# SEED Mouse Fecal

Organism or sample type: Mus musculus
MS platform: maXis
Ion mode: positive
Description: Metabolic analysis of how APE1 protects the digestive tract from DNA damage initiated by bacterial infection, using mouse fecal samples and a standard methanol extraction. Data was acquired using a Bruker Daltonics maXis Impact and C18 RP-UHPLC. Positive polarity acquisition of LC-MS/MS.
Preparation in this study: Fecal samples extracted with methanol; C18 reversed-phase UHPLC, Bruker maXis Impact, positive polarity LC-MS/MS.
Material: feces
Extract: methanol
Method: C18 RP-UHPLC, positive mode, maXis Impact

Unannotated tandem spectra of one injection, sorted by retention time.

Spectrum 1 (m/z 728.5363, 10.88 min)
117.0965: 61,
157.1279: 35,
175.1399: 37,
361.2353: 42,
366.2457: 45,
380.2611: 47,
389.2678: 42,
395.2677: 66,
402.2753: 33,
409.2824: 68,
409.7866: 28,
419.2789: 55,
424.2906: 82,
424.7932: 35,
431.2958: 28,
438.3065: 65,
447.3104: 45,
453.3109: 89,
453.8128: 31,
467.3294: 70,
467.8323: 31,
477.3243: 49,
482.3342: 100,
482.8357: 54,
496.3511: 51,
496.8537: 29,
505.3561: 35,
511.3549: 64,
511.8580: 36,
525.3713: 38,
540.3785: 50,
569.4017: 48,
598.4243: 30,
651.4591: 29,
686.8300: 40,
709.5010: 33

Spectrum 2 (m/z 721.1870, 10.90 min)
87.0469: 1,
99.0846: 1,
108.0897: 1,
115.0798: 1,
117.0954: 1,
157.1287: 1,
175.1390: 1,
233.1832: 1,
373.2515: 1,
375.2487: 1,
380.2596: 1,
389.2649: 1,
409.2822: 1,
431.2946: 1,
433.2940: 1,
438.3052: 1,
447.3087: 1,
460.3202: 1,
467.3255: 1,
489.3411: 1,
496.3479: 1,
505.3564: 1,
518.3632: 1,
525.3723: 1,
563.3966: 1,
607.4231: 1,
621.4377: 1,
665.4701: 1,
679.4861: 1,
718.4971: 4,
718.7504: 6,
718.9994: 6,
719.2505: 3,
719.4991: 2,
721.1849: 100

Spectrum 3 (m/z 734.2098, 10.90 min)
99.0847: 57,
117.0949: 77,
175.1394: 75,
366.2429: 56,
380.2603: 72,
389.2659: 58,
395.2647: 61,
409.2826: 70,
419.2778: 61,
424.2877: 92,
438.3045: 78,
438.8054: 51,
447.3087: 93,
453.3094: 78,
453.8124: 67,
467.3283: 99,
477.3224: 65,
482.3308: 100,
496.3479: 90,
505.3538: 58,
511.3538: 84,
525.3700: 78,
540.3768: 73,
563.3995: 69,
569.3955: 54,
621.4397: 65,
651.4560: 54,
679.4893: 72,
686.8259: 70,
687.1593: 76,
687.4930: 62,
709.4946: 64,
730.5132: 60,
730.8596: 55

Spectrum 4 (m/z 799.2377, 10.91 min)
117.0955: 1,
175.1379: 1,
475.3230: 1,
750.2026: 1,
750.5349: 2,
750.8712: 1,
751.2065: 1,
799.2365: 100

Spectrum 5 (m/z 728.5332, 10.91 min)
117.0950: 67,
175.1396: 34,
361.2314: 43,
366.2437: 56,
380.2584: 58,
389.2635: 49,
395.2652: 92,
395.7667: 37,
402.2730: 49,
409.2797: 58,
419.2774: 67,
424.2874: 100,
424.7904: 41,
431.2964: 50,
438.3035: 84,
438.8039: 37,
447.3098: 72,
453.3095: 83,
453.8111: 40,
460.3181: 36,
467.3270: 72,
477.3217: 38,
482.3318: 96,
482.8334: 41,
489.3401: 35,
496.3481: 58,
511.3527: 72,
511.8584: 38,
525.3705: 42,
540.3765: 45,
569.3958: 49,
598.4203: 37,
621.4423: 47,
685.4766: 35,
706.1722: 43,
706.5082: 42

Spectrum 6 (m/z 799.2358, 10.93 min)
117.0952: 1,
175.1389: 1,
490.3279: 1,
548.3736: 1,
750.5335: 1,
795.5705: 1,
799.2354: 100

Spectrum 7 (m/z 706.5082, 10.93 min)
117.0954: 1,
123.0455: 1,
157.1291: 1,
175.1391: 1,
186.1307: 1,
197.0851: 1,
233.1808: 1,
380.2602: 1,
380.7627: 1,
389.2663: 1,
409.2814: 1,
438.3026: 2,
438.8073: 1,
447.3084: 2,
467.3235: 1,
467.8307: 1,
496.3470: 1,
496.8506: 1,
505.3539: 1,
525.3672: 1,
554.3914: 1,
563.3972: 1,
621.4435: 1,
679.4850: 1,
680.4836: 1,
686.8232: 1,
687.1591: 1,
687.4953: 1,
706.5070: 100

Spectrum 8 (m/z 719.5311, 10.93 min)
117.0952: 64,
175.1392: 52,
373.2516: 61,
380.2585: 53,
389.2644: 71,
402.2760: 74,
409.2816: 100,
431.2956: 65,
433.2935: 56,
438.3025: 93,
447.3089: 76,
460.3188: 91,
460.8181: 53,
467.3238: 92,
489.3391: 81,
491.3347: 46,
496.3472: 65,
505.3514: 67,
518.3632: 58,
518.8651: 46,
525.3661: 59,
547.3796: 60,
549.3824: 48,
563.3940: 70,
576.4022: 43,
621.4418: 66,
665.4694: 59,
679.4865: 85

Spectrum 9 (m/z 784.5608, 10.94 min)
99.0842: 1,
117.0954: 1,
123.0451: 1,
233.1827: 1,
438.3015: 1,
447.3109: 1,
453.3061: 1,
482.3302: 1,
497.3398: 1,
504.3469: 1,
511.3546: 1,
735.5269: 2,
735.8584: 2,
736.1964: 2,
736.5273: 1,
737.5292: 1,
784.5592: 100

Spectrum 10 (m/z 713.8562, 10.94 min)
117.0952: 77,
175.1383: 63,
233.1823: 34,
351.2377: 49,
371.2520: 32,
373.2495: 48,
375.2486: 32,
380.2583: 69,
389.2633: 58,
402.2738: 76,
409.2811: 92,
409.7831: 35,
431.2936: 94,
431.7966: 54,
433.2941: 50,
438.3031: 100,
438.8067: 46,
447.3107: 53,
460.3155: 83,
460.8169: 35,
467.3243: 75,
467.8278: 44,
489.3380: 81,
489.8433: 49,
491.3356: 50,
496.3480: 70,
505.3544: 44,
518.3615: 78,
518.8641: 42,
525.3697: 43,
547.3814: 62,
547.8831: 33,
554.3893: 39,
576.4021: 44,
679.4850: 33,
711.4966: 45

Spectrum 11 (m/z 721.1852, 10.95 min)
117.0954: 1,
402.2732: 1,
409.2808: 1,
431.2952: 1,
433.2948: 1,
438.3042: 1,
447.3097: 1,
460.3180: 1,
467.3263: 1,
489.3399: 1,
496.3486: 1,
505.3533: 1,
621.4426: 1,
679.4847: 1,
718.4984: 1,
718.7487: 2,
718.9991: 2,
719.2476: 1,
719.5023: 1,
721.1846: 100

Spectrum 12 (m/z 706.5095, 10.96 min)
117.0957: 1,
175.1393: 1,
351.2369: 1,
371.2546: 1,
380.2606: 1,
389.2658: 1,
409.2820: 1,
409.7838: 1,
438.3041: 2,
438.8075: 1,
447.3092: 2,
467.3233: 1,
467.8282: 1,
496.3474: 1,
496.8492: 1,
505.3536: 1,
525.3719: 1,
525.8692: 1,
563.3980: 1,
583.4134: 1,
621.4402: 1,
679.4858: 1,
706.5083: 100

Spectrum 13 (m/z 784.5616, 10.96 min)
117.0952: 1,
175.1393: 1,
438.3038: 1,
447.3116: 1,
453.3103: 1,
735.5281: 1,
735.8614: 1,
736.1968: 1,
784.5604: 100

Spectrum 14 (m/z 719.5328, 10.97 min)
117.0957: 58,
175.1391: 49,
373.2493: 44,
380.2608: 64,
389.2645: 58,
402.2740: 77,
409.2812: 68,
431.2957: 81,
433.2968: 44,
438.3036: 67,
438.8061: 43,
447.3110: 67,
460.3186: 100,
460.8206: 50,
467.3276: 78,
489.3388: 70,
489.8392: 45,
491.3376: 49,
496.3494: 75,
505.3544: 53,
518.3619: 74,
525.3672: 57,
547.3832: 52,
563.3994: 47,
607.4238: 49,
621.4396: 56,
665.4695: 56,
679.4823: 62

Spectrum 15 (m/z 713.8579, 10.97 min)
117.0959: 65,
123.0460: 36,
175.1394: 44,
179.1218: 29,
373.2517: 39,
375.2482: 37,
380.2617: 50,
389.2672: 51,
402.2752: 79,
409.2814: 63,
409.7837: 30,
431.2966: 85,
431.7948: 35,
433.2929: 49,
438.3038: 68,
438.8037: 33,
447.3098: 66,
460.3177: 100,
460.8196: 40,
467.3256: 67,
467.8259: 36,
489.3391: 70,
489.8421: 38,
491.3365: 44,
496.3489: 61,
496.8517: 30,
505.3505: 50,
518.3643: 54,
518.8627: 43,
525.3693: 63,
547.3796: 49,
554.3912: 33,
554.8934: 29,
621.4413: 29,
679.4875: 39,
711.4992: 49

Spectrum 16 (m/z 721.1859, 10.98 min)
117.0958: 1,
380.2604: 1,
389.2680: 1,
409.2830: 1,
431.2952: 1,
438.3044: 1,
447.3094: 1,
460.3192: 1,
467.3270: 1,
489.3392: 1,
496.3491: 1,
518.3624: 1,
607.4214: 1,
679.4872: 1,
685.4601: 1,
718.4988: 1,
718.7496: 1,
719.0001: 1,
719.2516: 1,
721.1856: 100

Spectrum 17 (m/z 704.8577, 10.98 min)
117.0961: 63,
157.1266: 26,
175.1394: 42,
186.1307: 25,
233.1834: 36,
331.2215: 27,
351.2401: 34,
371.2553: 28,
380.2612: 56,
380.7630: 27,
389.2664: 66,
409.2826: 87,
409.7853: 49,
438.3027: 99,
438.8066: 56,
447.3107: 94,
467.3267: 100,
467.8289: 51,
496.3480: 77,
496.8499: 40,
505.3546: 79,
525.3703: 71,
525.8727: 42,
554.3929: 52,
563.3991: 72,
583.4143: 35,
621.4448: 73,
622.4475: 29,
679.4833: 87,
680.4878: 31

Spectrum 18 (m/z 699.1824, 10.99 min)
117.0948: 26,
157.1087: 14,
175.1398: 22,
186.1312: 14,
233.1837: 12,
313.2092: 20,
342.2316: 11,
351.2381: 24,
371.2541: 16,
380.2598: 37,
380.7612: 17,
389.2667: 39,
409.2818: 58,
409.7830: 28,
438.3048: 57,
438.8071: 26,
447.3111: 43,
448.3162: 11,
467.3260: 70,
467.8291: 23,
496.3490: 53,
496.8498: 23,
505.3551: 31,
525.3713: 40,
525.8740: 19,
554.3926: 26,
554.8926: 15,
563.3983: 18,
583.4145: 21,
621.4380: 17,
679.4847: 24,
696.4849: 65,
696.7357: 100,
696.9866: 81,
697.2363: 50,
697.4864: 25

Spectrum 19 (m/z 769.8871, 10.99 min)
117.0959: 1,
175.1389: 1,
233.1840: 1,
409.2835: 1,
417.2790: 1,
438.3045: 1,
446.3016: 1,
447.3128: 1,
467.3279: 1,
475.3218: 1,
496.3449: 1,
504.3494: 1,
505.3552: 1,
533.8708: 1,
621.4414: 1,
720.8502: 2,
721.1860: 3,
721.5187: 2,
721.8536: 1,
737.5245: 1,
766.0332: 1,
766.2820: 3,
766.5355: 2,
766.7814: 2,
767.0319: 1,
767.2870: 1,
769.8858: 100

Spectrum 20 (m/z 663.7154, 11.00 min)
123.0467: 3,
133.0909: 2,
137.0628: 3,
177.1184: 2,
181.0909: 1,
195.1073: 2,
197.0835: 3,
211.1012: 2,
237.1196: 1,
255.1313: 2,
267.1278: 2,
323.1605: 2,
327.0883: 2,
329.1691: 3,
343.1813: 1,
367.2313: 1,
383.1562: 6,
384.1608: 1,
439.2219: 23,
440.2214: 6,
441.2287: 2,
495.2860: 67,
496.2895: 24,
497.2931: 3,
511.3474: 2,
551.3504: 47,
552.3548: 16,
553.3530: 5,
606.4227: 1,
607.4138: 30,
608.4140: 12,
609.4185: 3,
661.4639: 2,
663.7148: 100

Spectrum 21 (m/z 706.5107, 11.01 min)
117.0959: 1,
351.2376: 1,
380.2603: 1,
389.2658: 1,
409.2836: 1,
438.3047: 1,
438.8067: 1,
447.3109: 1,
467.3267: 1,
467.8270: 1,
496.3492: 1,
496.8506: 1,
505.3535: 1,
525.3713: 1,
525.8710: 1,
554.3943: 1,
563.3986: 1,
621.4413: 1,
679.4885: 1,
706.5104: 100

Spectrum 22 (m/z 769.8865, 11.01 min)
99.0844: 1,
117.0949: 1,
175.1407: 1,
389.2673: 1,
417.2786: 1,
438.3044: 1,
446.3024: 1,
467.3268: 1,
475.3213: 1,
496.3477: 1,
505.3521: 1,
563.4009: 1,
679.4851: 1,
720.8551: 1,
721.1865: 1,
721.5234: 1,
721.8552: 1,
737.5294: 1,
766.2809: 1,
766.5331: 2,
766.7783: 1,
769.8859: 100

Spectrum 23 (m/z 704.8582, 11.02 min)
117.0959: 52,
157.1286: 30,
175.1396: 34,
186.1308: 45,
233.1836: 27,
313.2111: 27,
351.2382: 37,
371.2543: 33,
380.2620: 67,
389.2664: 66,
409.2832: 86,
409.7852: 46,
438.3047: 100,
438.8060: 58,
447.3104: 84,
467.3271: 100,
467.8277: 43,
496.3492: 93,
496.8507: 46,
505.3570: 59,
525.3698: 69,
525.8726: 36,
554.3922: 46,
554.8956: 33,
563.3989: 63,
583.4152: 37,
621.4432: 68,
622.4442: 27,
679.4875: 86,
680.4907: 36

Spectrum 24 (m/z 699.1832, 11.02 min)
117.0954: 58,
157.1088: 21,
175.1395: 33,
186.1312: 21,
233.1837: 21,
313.2104: 29,
331.2221: 26,
351.2384: 36,
371.2556: 21,
380.2607: 70,
380.7617: 28,
389.2665: 58,
409.2830: 87,
409.7845: 34,
429.2987: 18,
438.3056: 100,
438.8059: 39,
447.3097: 68,
467.3272: 94,
467.8280: 46,
496.3482: 90,
496.8499: 33,
505.3531: 44,
525.3706: 61,
525.8718: 31,
554.3940: 42,
554.8950: 22,
563.3994: 32,
583.4150: 21,
621.4426: 28,
679.4860: 44,
696.4855: 68,
696.7353: 100,
696.9868: 73,
697.2383: 42,
697.4888: 25

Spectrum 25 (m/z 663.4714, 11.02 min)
115.0809: 2,
117.0961: 2,
123.0475: 7,
137.0622: 3,
177.1171: 2,
181.0888: 6,
193.0904: 4,
195.1073: 2,
197.0857: 4,
209.0852: 3,
211.1016: 3,
237.1218: 3,
251.1353: 2,
255.1306: 5,
271.1289: 2,
281.1443: 2,
307.1613: 2,
329.1700: 5,
330.1729: 2,
341.1694: 2,
343.1800: 2,
383.1613: 4,
387.2138: 2,
439.2202: 10,
440.2227: 3,
495.2866: 33,
496.2886: 13,
497.2935: 2,
551.3511: 22,
552.3499: 8,
553.3475: 2,
555.3818: 2,
607.4105: 11,
608.4128: 7,
661.5606: 2,
663.4653: 100

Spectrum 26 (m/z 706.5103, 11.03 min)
117.0960: 1,
380.2608: 1,
389.2661: 1,
409.2830: 1,
409.7850: 1,
438.3054: 1,
438.8068: 1,
447.3109: 1,
467.3275: 1,
467.8282: 1,
496.3494: 1,
496.8529: 1,
505.3546: 1,
525.3701: 1,
554.3948: 1,
563.3976: 1,
621.4424: 1,
679.4873: 1,
706.5101: 100

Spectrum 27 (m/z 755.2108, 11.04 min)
87.0475: 1,
115.0793: 1,
117.0957: 1,
123.0463: 1,
137.0620: 1,
157.1270: 1,
175.1388: 1,
233.1847: 1,
361.2356: 1,
380.2588: 1,
389.2645: 1,
395.2638: 1,
424.2860: 1,
438.3052: 1,
447.3105: 1,
453.3062: 1,
467.3272: 1,
482.3335: 1,
482.8369: 1,
496.3487: 1,
505.3535: 1,
511.3546: 1,
554.3936: 1,
621.4441: 1,
679.4819: 1,
706.1772: 4,
706.5099: 5,
706.8443: 4,
707.1799: 2,
707.5161: 1,
737.5343: 1,
755.2101: 100

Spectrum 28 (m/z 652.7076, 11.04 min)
115.0814: 1,
123.0466: 4,
137.0625: 2,
139.0780: 1,
163.0762: 1,
177.0967: 2,
181.0905: 3,
183.0706: 1,
193.0913: 2,
195.1051: 2,
197.0841: 4,
209.0865: 2,
211.1027: 1,
223.1040: 2,
237.1182: 3,
239.0964: 1,
251.1359: 1,
253.1134: 2,
255.1314: 2,
267.1329: 2,
271.1262: 1,
283.1266: 1,
295.1627: 2,
311.1586: 2,
321.1781: 2,
329.1714: 4,
349.2079: 1,
365.2071: 1,
367.1876: 1,
431.2973: 1,
490.3368: 1,
649.3445: 2,
652.7076: 100

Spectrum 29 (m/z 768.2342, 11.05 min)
117.0956: 41,
157.1273: 35,
175.1401: 36,
380.2611: 31,
388.2567: 30,
389.2652: 32,
409.2834: 33,
417.2821: 41,
431.2963: 30,
446.3034: 40,
446.8040: 31,
447.3110: 38,
467.3243: 41,
475.3221: 59,
496.3474: 37,
504.3442: 52,
505.3542: 30,
525.3711: 30,
533.3694: 45,
562.3917: 37,
591.4105: 34,
621.4406: 41,
679.4870: 37,
720.8497: 47,
721.1871: 63,
721.5215: 52,
737.5296: 43,
753.5234: 31,
764.5436: 100,
764.8817: 91,
765.2134: 76,
765.5459: 34,
766.0335: 44,
766.2806: 67,
766.5338: 58

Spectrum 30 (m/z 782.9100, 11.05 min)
117.0950: 55,
157.1092: 44,
175.1403: 63,
380.2617: 43,
381.2493: 57,
389.2668: 50,
409.2817: 84,
410.2731: 46,
438.3041: 70,
439.2948: 79,
447.3110: 60,
449.2902: 52,
467.3234: 65,
468.3167: 92,
468.8176: 62,
496.3474: 72,
497.3412: 77,
497.8393: 46,
505.3475: 55,
526.3621: 86,
526.8647: 49,
554.3896: 49,
555.3833: 69,
555.8829: 54,
584.4050: 56,
679.4860: 80,
737.5315: 59,
739.5110: 64,
779.2133: 58,
779.5539: 100,
779.8839: 59

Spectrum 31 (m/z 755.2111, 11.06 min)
117.0956: 1,
175.1394: 1,
389.2654: 1,
395.2648: 1,
409.2811: 1,
419.2820: 1,
424.2901: 1,
438.3058: 1,
447.3112: 1,
453.3105: 1,
467.3247: 1,
482.3334: 1,
482.8337: 1,
505.3581: 1,
511.3563: 1,
511.8553: 1,
563.3964: 1,
679.4901: 1,
706.1772: 2,
706.5095: 3,
706.8448: 3,
707.1775: 1,
737.5298: 1,
755.2102: 100

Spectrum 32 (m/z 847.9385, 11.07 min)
99.0839: 1,
123.0471: 1,
439.2987: 1,
453.3124: 1,
798.9070: 1,
799.2381: 1,
799.5714: 1,
847.9380: 100

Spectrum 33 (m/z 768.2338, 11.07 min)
117.0962: 55,
175.1395: 42,
380.2603: 35,
388.2576: 40,
389.2657: 40,
409.2837: 41,
417.2804: 51,
438.3044: 53,
446.3022: 61,
447.3093: 55,
463.3069: 36,
467.3232: 38,
475.3222: 49,
496.3477: 46,
504.3464: 66,
504.8492: 37,
505.3548: 50,
525.3733: 35,
533.3671: 63,
562.3890: 50,
563.3951: 35,
591.4151: 44,
621.4399: 42,
679.4828: 45,
721.1847: 41,
721.5198: 38,
737.5325: 67,
753.5274: 42,
764.5421: 94,
764.8766: 100,
765.2119: 68,
765.5477: 45,
766.2813: 55,
766.5315: 63

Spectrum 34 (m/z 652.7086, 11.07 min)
99.0845: 1,
117.0958: 2,
123.0461: 6,
137.0650: 4,
165.0584: 1,
175.1389: 1,
179.0769: 1,
179.1110: 1,
181.0925: 4,
183.0697: 1,
193.0898: 3,
195.1063: 2,
197.0862: 4,
209.0861: 2,
211.1024: 2,
237.1204: 3,
253.1143: 2,
255.1294: 2,
265.1166: 1,
265.1502: 1,
271.1294: 1,
311.1589: 2,
325.1785: 2,
327.1529: 1,
329.1689: 3,
341.1735: 2,
345.1667: 1,
351.1906: 1,
389.2576: 1,
409.2350: 1,
438.3086: 2,
496.3561: 1,
518.3524: 1,
621.4395: 1,
652.7087: 100

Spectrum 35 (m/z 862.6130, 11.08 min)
99.0851: 1,
115.0804: 1,
117.0958: 1,
157.1284: 1,
197.0854: 1,
431.2912: 1,
469.3105: 1,
621.4390: 1,
818.5922: 1,
833.2628: 1,
859.4551: 1,
862.6137: 100

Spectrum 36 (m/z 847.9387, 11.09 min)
175.1406: 1,
389.2516: 1,
679.4745: 1,
799.2347: 1,
799.5717: 1,
847.9383: 100

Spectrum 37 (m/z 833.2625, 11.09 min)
99.0842: 1,
117.0962: 1,
157.1276: 1,
175.1393: 1,
446.3011: 1,
467.3271: 1,
769.5536: 1,
784.2283: 2,
784.5616: 2,
784.8948: 2,
785.2324: 1,
833.2621: 100

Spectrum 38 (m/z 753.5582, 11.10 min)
117.0954: 31,
157.1279: 18,
380.2607: 19,
389.2664: 20,
395.2687: 17,
409.2827: 32,
419.2791: 16,
424.2906: 25,
438.3031: 22,
447.3108: 28,
453.3135: 33,
467.3270: 22,
467.8262: 18,
482.3341: 36,
482.8349: 18,
496.3460: 30,
505.3528: 23,
511.3579: 28,
511.8560: 18,
525.3677: 18,
540.3787: 26,
569.3961: 20,
621.4423: 18,
651.4550: 17,
679.4910: 25,
706.1759: 69,
706.5110: 100,
706.8435: 59,
707.1777: 32,
709.4981: 22,
737.5337: 23,
750.2021: 22,
750.5375: 20

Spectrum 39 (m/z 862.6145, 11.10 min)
99.0843: 1,
117.0960: 1,
123.0465: 1,
157.1290: 1,
175.1387: 1,
389.2513: 1,
409.2825: 1,
411.2610: 1,
447.3098: 1,
498.3284: 1,
505.3470: 1,
527.3546: 1,
563.3905: 1,
614.4160: 1,
621.4316: 1,
643.9381: 1,
672.4592: 1,
679.4805: 1,
737.5298: 1,
795.5756: 1,
818.2542: 1,
818.5845: 2,
818.9245: 1,
819.2520: 1,
832.9244: 1,
833.2578: 1,
847.9365: 1,
853.6165: 1,
862.6139: 100

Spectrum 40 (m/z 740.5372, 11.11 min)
108.0901: 1,
115.0795: 1,
117.0951: 2,
123.0458: 1,
137.0623: 1,
157.1281: 1,
175.1403: 1,
197.0862: 1,
233.1835: 1,
389.2664: 1,
402.2758: 1,
409.2833: 1,
431.2971: 1,
447.3097: 1,
460.3202: 1,
467.3300: 1,
467.8261: 1,
489.3358: 1,
496.3484: 1,
505.3560: 1,
518.3621: 1,
563.3920: 1,
621.4462: 1,
679.4869: 1,
721.1885: 1,
722.2537: 1,
722.5125: 1,
722.7542: 1,
737.5264: 1,
740.5333: 100
